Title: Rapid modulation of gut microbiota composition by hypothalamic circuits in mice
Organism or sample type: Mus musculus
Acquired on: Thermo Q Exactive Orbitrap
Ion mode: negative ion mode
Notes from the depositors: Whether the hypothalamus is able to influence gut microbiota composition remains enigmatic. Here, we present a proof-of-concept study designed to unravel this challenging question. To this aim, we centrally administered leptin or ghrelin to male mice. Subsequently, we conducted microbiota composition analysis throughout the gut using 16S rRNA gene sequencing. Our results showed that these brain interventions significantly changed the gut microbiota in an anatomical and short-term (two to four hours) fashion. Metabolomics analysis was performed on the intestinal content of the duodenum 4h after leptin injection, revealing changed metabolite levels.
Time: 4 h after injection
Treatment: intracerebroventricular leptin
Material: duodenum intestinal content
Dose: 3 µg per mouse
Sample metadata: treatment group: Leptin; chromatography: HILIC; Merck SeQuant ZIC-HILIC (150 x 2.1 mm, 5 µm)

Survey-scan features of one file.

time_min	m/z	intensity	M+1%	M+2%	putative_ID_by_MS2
1.35	285.1705	9.0e5	-	-
1.40	206.0829	4.6e6	-	-	C11H13NO3 [M-H]-
1.40	158.0834	3.4e6	-	-
1.40	375.2753	1.1e6	-	-	C20H39O6-
1.40	133.0155	1.0e6	-	-
1.46	222.0271	4.9e7	-	-
1.46	465.3049	2.9e7	-	-
1.46	190.0554	2.2e7	-	-
1.46	451.2702	3.1e6	-	-
1.46	202.1093	2.5e6	-	-
1.46	124.9563	2.2e6	-	-
1.46	235.0649	2.1e6	-	-
1.46	204.0673	1.3e6	-	-
1.46	216.1247	1.2e6	-	-
1.46	144.0678	1.0e6	-	-
1.46	195.0341	1.0e6	-	-
1.51	112.9870	2.9e8	2	-
1.51	135.9722	6.6e7	2	4
1.51	68.9958	1.8e7	-	-
1.51	217.0657	1.2e7	-	-	C8H13N2O3S-
1.51	89.0227	3.9e6	-	-
1.51	453.2857	3.8e6	27	-
1.51	91.0292	3.7e6	-	-
1.51	296.9813	2.4e6	-	-
1.51	86.0001	2.1e6	-	-
1.51	178.0520	1.1e6	-	-
1.51	277.1226	1.1e6	-	-
1.51	230.0131	1.0e6	-	-
1.56	385.2236	2.7e7	-	-
1.56	371.2080	2.4e7	-	-
1.56	130.0522	1.7e7	-	-
1.56	273.0201	8.9e6	6	-
1.56	135.0312	6.5e6	-	-
1.56	89.0282	2.2e6	-	-
1.56	131.0362	1.9e6	-	-
1.56	91.0293	1.9e6	-	-
1.56	147.0675	1.9e6	-	-
1.62	89.0251	3.1e8	-	-
1.62	162.0242	1.8e6	-	-
1.62	115.0414	1.7e6	-	-
1.67	337.0391	7.1e7	16	4
1.73	91.0043	6.6e7	-	-
1.73	218.1039	3.0e7	10	-
1.73	321.0441	2.9e7	16	4
1.73	163.0259	1.0e7	-	-
1.73	207.0516	5.3e6	-	-
1.73	254.0801	4.1e6	-	-
1.73	281.0989	3.7e6	-	-	C9H17N2O8-
1.73	343.1764	2.2e6	37	-
1.73	426.1957	1.3e6	28	-
1.73	256.0772	1.3e6	-	-
1.78	115.0050	3.8e6	-	-
1.84	259.1298	5.8e6	-	-
1.84	295.1066	1.8e6	-	-
1.84	192.0345	1.5e6	-	-
1.84	273.0377	1.1e6	-	-
1.89	117.0207	3.5e8	5	-
1.89	201.0888	5.2e6	-	-
1.89	301.0152	4.1e6	-	-
1.89	512.2682	3.5e6	28	-	C26H42NO7S-
1.89	293.0632	3.4e6	-	-
1.89	267.0274	3.2e6	-	-
1.89	346.1694	2.0e6	16	-
1.89	366.1018	1.7e6	-	-
1.89	274.0388	1.6e6	10	-
1.89	413.1818	1.3e6	-	-
1.89	151.0445	1.1e6	-	-
1.95	111.0214	8.9e6	-	-
1.95	117.0161	1.9e6	-	-
1.95	367.0858	9.7e5	22	-
1.95	360.1487	9.6e5	19	-
2.00	264.0181	1.5e7	-	-
2.00	323.0620	5.4e6	12	-
2.00	385.1869	1.7e6	23	-
2.00	231.9923	1.0e6	-	-
2.05	241.0124	9.7e7	8	32
2.05	173.0101	7.5e7	7	1
2.05	91.0044	7.4e7	-	-
2.05	219.0152	4.7e7	8	6
2.05	142.9998	3.7e7	6	1
2.05	205.0360	3.0e7	7	-
2.05	251.0409	2.5e7	8	1
2.05	268.0308	1.4e7	8	2
2.05	112.9893	8.0e6	4	-
2.05	129.0207	7.1e6	6	-
2.05	99.0097	7.0e6	5	-
2.05	145.0154	5.8e6	6	-
2.05	208.9864	5.7e6	6	30
2.05	236.0051	2.2e6	6	-
2.05	319.0283	2.1e6	12	-
2.05	75.0090	1.9e6	-	-
2.05	85.0300	1.8e6	-	-
2.05	281.0512	1.5e6	-	-
2.05	235.0649	1.3e6	-	-
2.05	249.0252	1.2e6	-	-
2.11	295.0671	1.8e7	10	2
2.11	263.0406	1.0e7	10	-
2.11	116.0367	3.0e6	3	-
2.11	332.9788	1.3e6	10	69
2.11	290.0517	1.0e6	-	-
2.16	161.0468	3.4e6	-	-
2.16	865.5058	1.1e6	59	21
2.22	778.5720	9.9e5	48	-
2.22	272.1251	9.5e5	-	-
2.28	91.0044	7.0e7	2	-
2.28	188.0032	1.1e6	-	-
2.33	385.1871	1.3e6	21	-
2.33	319.1401	1.1e6	-	-
2.39	115.0051	6.6e7	5	1
2.39	231.0151	1.8e7	7	-
2.39	160.0628	1.6e7	6	-
2.39	179.0394	1.1e7	6	4
2.39	351.0184	7.7e6	16	3
2.39	71.0140	4.9e6	3	-
2.39	161.0104	2.4e6	6	-
2.39	817.5044	1.6e6	55	-
2.39	429.2134	1.5e6	20	-
2.39	232.0653	1.5e6	12	-
2.39	387.2028	1.2e6	21	-
2.39	276.0726	1.1e6	-	-
2.44	196.9771	5.9e7	4	4
2.55	343.1627	4.8e6	13	-
2.55	415.1977	3.9e6	22	-	C20H31O9-
2.55	406.1583	2.7e6	15	-
2.55	87.0094	2.3e6	-	-
2.55	379.1392	1.8e6	-	-
2.55	68.9958	9.8e5	-	-
2.61	89.0251	2.6e7	-	-
2.61	496.2741	2.5e7	26	2
2.61	273.0075	1.8e7	10	4
2.61	61.9883	1.2e7	-	-
2.61	367.0134	7.4e6	17	4
2.61	126.9373	4.5e6	2	69
2.61	217.0181	4.1e6	-	-
2.61	80.9753	4.1e6	-	-
2.61	237.0806	3.9e6	8	-
2.61	242.9971	3.5e6	-	-
2.61	494.2580	3.4e6	27	-
2.61	392.1389	2.8e6	16	4
2.61	515.2683	2.8e6	28	-
2.61	223.0651	2.2e6	-	-
2.61	393.0653	2.1e6	20	-
2.61	154.9999	1.9e6	-	-
2.61	319.0972	1.8e6	-	-
2.61	82.9724	1.7e6	-	-
2.61	769.5060	1.7e6	45	-
2.61	510.2530	1.6e6	33	-
2.61	226.9970	1.4e6	8	-
2.61	133.0156	1.3e6	-	-
2.61	190.0189	1.2e6	-	-
2.61	554.3167	1.2e6	-	-
2.61	771.5209	1.1e6	44	30
2.61	352.1226	1.1e6	-	-
2.61	751.5320	9.6e5	47	-
2.61	401.2046	9.4e5	-	-
2.66	364.1803	6.4e6	16	3
2.66	187.0734	4.3e6	8	-
2.66	223.0499	1.0e6	-	-
2.66	168.0677	9.8e5	-	-
2.66	727.5301	9.7e5	44	-
2.72	464.3017	1.1e6	31	6
2.77	182.0468	8.5e6	8	-
2.77	261.0073	1.2e6	-	-
2.83	128.0367	3.7e7	5	1
2.83	190.0729	1.1e6	-	-
2.88	160.0449	1.2e8	6	4
2.88	91.0044	7.4e7	-	-
2.88	481.2078	7.3e6	26	5
2.88	206.0499	5.4e6	7	4
2.88	164.0520	4.6e6	3	5
2.88	321.0949	2.9e6	10	-
2.88	344.0399	2.9e6	12	-
2.88	328.1879	1.4e6	17	-
2.88	245.0126	9.6e5	-	-
2.93	165.0237	3.9e6	5	4
2.93	278.1066	1.4e6	12	-
2.99	110.9771	6.3e7	1	5
2.99	343.0819	2.1e6	-	-
3.04	91.0044	7.5e7	-	-
3.04	126.9064	6.5e7	-	-
3.04	206.0462	3.1e6	-	-
3.04	172.9114	1.6e6	-	-
3.04	359.0112	1.5e6	-	-
3.04	231.0990	9.0e5	9	-
3.15	196.9769	9.0e6	4	4
3.26	226.9969	2.4e6	-	-
3.31	498.2899	9.1e7	29	3
3.31	496.2741	5.0e7	27	-
3.31	512.2685	2.3e7	28	2	C26H42NO7S-
3.31	189.0413	2.0e7	7	-
3.31	61.9883	1.9e7	-	-
3.31	119.0363	8.7e6	5	-
3.31	80.9753	6.8e6	-	-
3.31	117.0207	6.2e6	-	-
3.31	514.2844	4.8e6	28	-
3.31	128.0366	4.0e6	-	-
3.31	154.9998	3.9e6	6	-
3.31	126.9372	3.7e6	2	60
3.31	245.9843	3.3e6	-	-
3.31	82.9723	2.4e6	-	-
3.31	214.0186	2.3e6	-	-
3.31	510.2528	2.0e6	31	-
3.31	103.0047	1.9e6	-	-
3.31	218.9657	1.8e6	-	-
3.31	320.1174	1.7e6	14	-
3.31	339.0547	1.6e6	14	-
3.31	275.0229	1.5e6	-	-
3.31	86.0001	1.5e6	-	-
3.31	494.2580	1.5e6	30	-
3.31	247.0031	1.2e6	-	-
3.31	695.4679	1.2e6	43	-
3.31	528.2625	1.2e6	33	-
3.31	133.0155	1.2e6	-	-
3.31	723.4985	1.1e6	48	16
3.31	531.2990	1.1e6	-	-
3.31	545.2780	9.6e5	-	-
3.31	510.2890	9.5e5	-	-
3.31	318.1019	9.1e5	-	-
3.36	365.0705	1.1e7	19	4
3.36	381.1016	9.9e6	18	4
3.36	375.1664	5.2e6	17	2	C17H27O9-
3.36	199.0731	4.7e6	8	-
3.36	194.0465	3.1e6	-	-	4-Hydroxyhippuric acid, C9H9NO4 [M-H]-
3.36	210.0084	1.9e6	-	-
3.36	196.0080	1.6e6	-	-
3.36	238.0216	1.1e6	-	-
3.47	188.0573	2.6e7	7	1
3.47	185.0230	3.8e6	5	31
3.47	467.1921	1.0e6	25	-
3.53	91.0044	7.5e7	-	-
3.53	146.0471	2.1e7	6	1
3.53	89.0251	1.3e7	-	-
3.53	195.0517	4.8e6	7	-
3.53	117.0207	2.2e6	-	-
3.53	212.0418	2.2e6	5	-
3.53	128.0366	2.2e6	-	-
3.53	149.0466	1.8e6	-	-
3.53	699.4992	1.4e6	49	13
3.53	68.9958	9.8e5	-	-
3.58	209.0421	3.0e6	5	-
3.58	671.4662	1.4e6	41	11
3.64	351.0692	3.6e6	13	8
3.69	146.0293	1.9e7	9	5
3.69	131.0474	9.5e5	-	-
3.75	132.8691	1.4e6	-	-
3.80	68.9958	9.1e5	-	-
3.91	498.2899	4.1e7	28	3
4.08	512.2686	1.6e7	28	2	C26H42NO7S-
4.19	91.0044	7.9e7	-	-
4.19	212.0029	1.0e6	9	-
4.24	147.0310	2.5e6	6	1
4.24	128.0366	1.6e6	-	-
4.29	89.0250	8.3e6	-	-
4.29	259.0933	1.1e6	10	-
4.29	103.0047	9.7e5	-	-
4.35	312.0950	7.2e6	10	-
4.35	146.0293	6.4e6	-	-
4.35	217.0835	2.8e6	8	-
4.35	302.0661	1.3e6	9	31
4.35	68.9955	9.7e5	-	-
4.35	134.0485	9.2e5	-	-
4.40	254.9817	6.8e6	8	3	C6H7O9S-
4.40	137.0368	2.0e6	-	-
4.40	117.0206	1.5e6	-	-
4.46	68.9958	1.0e6	-	-
4.51	89.0249	6.2e6	-	-
4.51	174.0417	5.0e6	6	-
4.51	279.9954	2.9e6	8	10
4.51	747.5194	2.1e6	45	13	PG 34:1, C40H77O10P [M-H]-
4.56	135.0326	1.5e8	6	-
4.56	181.0377	4.2e6	7	-
4.56	136.0295	2.2e6	6	-
4.56	171.0089	1.9e6	5	37
4.56	271.0694	1.2e6	-	-
4.72	92.0077	1.9e6	-	-
4.72	149.0466	1.6e6	6	-
4.72	212.0418	1.3e6	-	-
4.83	187.0732	6.0e6	7	-
4.89	185.0230	7.2e6	6	34
4.89	105.0205	6.8e6	4	1
4.94	91.0044	8.1e7	-	-
4.94	61.9883	5.9e6	-	-
4.94	226.9970	5.6e6	8	-
4.94	195.0518	4.9e6	6	2
4.94	404.1928	1.7e6	20	-
4.94	254.0154	1.6e6	8	-
4.94	86.0001	1.4e6	-	-
4.94	132.8691	1.2e6	-	-
4.99	173.0101	1.6e7	6	1
4.99	129.0207	3.0e6	6	-
4.99	421.1366	1.3e6	20	-
4.99	68.9958	9.8e5	-	-
5.05	279.0389	1.4e7	10	30
5.05	306.0579	8.8e6	9	2
5.05	349.0891	1.5e6	15	-
5.05	230.9973	1.1e6	9	-
5.10	289.0678	2.0e7	10	2
5.10	243.0624	1.3e7	10	-
5.10	395.0959	3.3e6	16	-
5.10	758.3575	1.8e6	41	13
5.16	151.0273	9.1e7	6	-
5.16	303.0595	2.4e6	13	-
5.16	134.0189	1.5e6	-	-
5.16	214.0224	1.4e6	4	-
5.16	152.0243	1.3e6	-	-
5.16	377.0839	1.1e6	13	-
5.21	666.3185	2.7e6	36	8
5.32	134.0189	2.5e6	-	-
5.32	173.0577	2.4e6	6	-
5.32	68.9958	9.5e5	-	-
5.43	145.0154	1.4e6	-	-
5.54	514.2850	7.1e7	29	3
5.65	357.0797	2.9e6	11	7
5.75	134.0189	2.6e6	-	-
5.75	500.2684	1.6e6	30	-
5.75	132.8691	1.0e6	-	-
5.81	473.1453	1.3e6	30	-
5.86	91.0044	8.4e7	-	-
5.92	512.2693	7.3e7	30	-	C26H42NO7S-
5.97	89.0250	5.1e6	-	-
5.97	510.2526	2.4e6	29	-
6.03	91.0043	9.5e7	2	-
6.08	133.0155	1.0e8	5	1
6.08	487.2367	3.0e6	-	-
6.08	115.0050	2.6e6	3	-
6.08	61.9883	2.4e6	-	-
6.08	128.0366	1.8e6	-	-
6.08	226.9969	1.5e6	8	-
6.08	105.0205	1.3e6	-	-
6.08	173.0100	1.2e6	-	-
6.08	254.0153	1.2e6	-	-
6.08	135.9721	1.2e6	-	-
6.14	203.0681	4.3e6	8	-
6.14	266.0627	9.4e5	-	-
6.24	209.0672	6.1e6	6	-
6.24	247.0935	1.7e6	-	-	C9H15N2O6-
6.24	417.1192	1.0e6	25	-
6.24	199.0385	9.9e5	-	-
6.35	91.0043	9.7e7	0	-
6.46	514.2850	1.2e8	30	3
6.46	704.2982	1.2e6	-	-
6.63	766.5423	1.8e6	46	14
6.63	447.0933	1.0e6	-	-
6.80	742.5401	1.6e6	47	13
6.86	514.2850	2.0e8	30	3
6.91	313.0234	3.2e6	-	-
6.91	512.2681	1.8e6	25	-	C26H42NO7S-
6.96	180.9821	1.1e6	-	-
7.02	128.0366	1.9e6	-	-
7.07	228.0103	2.4e6	18	-
7.07	377.0701	1.0e6	15	-
7.13	237.0255	3.2e6	8	-
7.13	173.0101	3.0e6	7	-
7.13	129.0207	1.7e6	-	-
7.13	219.0151	1.3e6	9	-
7.13	111.0101	9.4e5	6	-
7.18	166.0190	5.4e6	4	-
7.18	99.0097	1.6e6	5	-
7.18	243.1714	1.6e6	15	-
7.18	530.2785	1.2e6	30	-
7.18	191.0205	1.2e6	-	-
7.18	221.0307	9.2e5	-	-
7.23	270.9458	1.3e7	7	98
7.23	78.9192	3.3e6	-	-
7.29	128.0366	2.7e6	-	-
7.29	197.0674	2.0e6	5	-
7.29	151.0623	1.9e6	-	-
7.34	495.1185	2.4e6	21	-
7.34	348.0872	2.2e6	14	-
7.40	267.0734	1.0e8	11	1
7.40	313.0789	3.5e6	-	-	C11H13N4O7-
7.40	135.0322	1.2e6	7	-
7.40	268.0703	1.1e6	-	-
7.40	91.0014	1.0e6	-	-
7.40	330.0692	9.3e5	-	-
7.40	303.0501	9.3e5	-	-
7.45	133.0155	3.1e7	4	1
7.45	89.0251	9.8e6	4	-
7.45	117.0207	8.4e6	5	1
7.45	146.0293	2.7e6	-	-
7.45	195.0517	1.5e6	7	-
7.45	111.0213	1.4e6	6	-
7.45	160.0449	1.4e6	6	4
7.45	786.5316	1.2e6	51	16
7.50	91.0044	1.4e8	-	-
7.50	553.1010	9.1e6	25	5
7.50	112.9870	7.1e6	-	-
7.50	207.9947	1.4e6	16	-
7.50	126.9372	1.0e6	-	-
7.50	283.0782	9.9e5	-	-
7.50	105.0204	9.9e5	-	-
7.50	503.1777	9.2e5	-	-
7.56	124.9927	2.5e7	2	4
7.56	317.0185	4.2e6	-	-
7.56	61.9883	4.2e6	-	-
7.56	325.1076	1.3e6	-	-
7.56	301.0234	1.3e6	-	-
7.56	277.1555	9.8e5	-	-
7.56	619.2904	9.0e5	-	-
7.61	254.0155	1.1e7	6	-
